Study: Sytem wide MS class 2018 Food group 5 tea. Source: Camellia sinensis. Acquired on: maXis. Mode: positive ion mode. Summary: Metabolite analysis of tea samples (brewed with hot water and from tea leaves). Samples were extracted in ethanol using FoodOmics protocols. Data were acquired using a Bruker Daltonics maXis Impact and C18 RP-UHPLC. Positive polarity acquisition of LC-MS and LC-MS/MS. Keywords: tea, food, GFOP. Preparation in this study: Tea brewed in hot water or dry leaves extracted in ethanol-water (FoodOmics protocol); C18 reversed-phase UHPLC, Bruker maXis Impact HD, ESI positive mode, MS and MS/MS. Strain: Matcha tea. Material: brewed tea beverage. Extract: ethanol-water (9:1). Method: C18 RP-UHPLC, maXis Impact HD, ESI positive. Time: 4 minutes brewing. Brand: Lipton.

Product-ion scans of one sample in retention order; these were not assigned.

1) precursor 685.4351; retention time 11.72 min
Ion m/z:
685.4360
abundance:
100

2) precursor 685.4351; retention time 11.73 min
Ion m/z:
685.4355
abundance:
100

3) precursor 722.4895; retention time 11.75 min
Ion m/z:
439.2010 495.2665 496.2661 551.3288 552.3311 607.3885 608.3982 609.4022 663.4529 664.4585 685.4361 686.4379
abundance:
4 19 9 27 21 28 12 4 12 11 100 21

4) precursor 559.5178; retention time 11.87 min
Ion m/z:
215.9968 559.5169
abundance:
3 100

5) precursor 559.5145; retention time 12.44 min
Ion m/z:
217.9495 559.5163
abundance:
4 100

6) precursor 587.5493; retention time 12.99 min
Ion m/z:
587.5491
abundance:
100

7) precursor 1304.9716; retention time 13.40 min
Ion m/z:
248.9009 622.0253 701.9600 702.9553 703.9604 704.9543 711.9641 713.9469 739.9620 1304.9626
abundance:
4 8 100 7 45 5 7 5 4 14

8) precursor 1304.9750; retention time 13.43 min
Ion m/z:
622.0231 623.0338 681.9466 701.9626 702.9678 703.9619 704.9642 711.9612 712.9708 713.9533 1304.9734
abundance:
11 3 3 100 18 50 6 5 4 4 18

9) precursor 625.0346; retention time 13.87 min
Ion m/z:
477.9890 540.0059 558.0167 622.0291 623.0317
abundance:
4 11 4 100 17

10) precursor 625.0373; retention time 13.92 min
Ion m/z:
477.9902 540.0064 558.0161 622.0291 623.0322
abundance:
4 11 4 100 18

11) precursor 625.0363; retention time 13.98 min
Ion m/z:
477.9891 540.0062 558.0174 622.0293 623.0322
abundance:
4 11 4 100 18
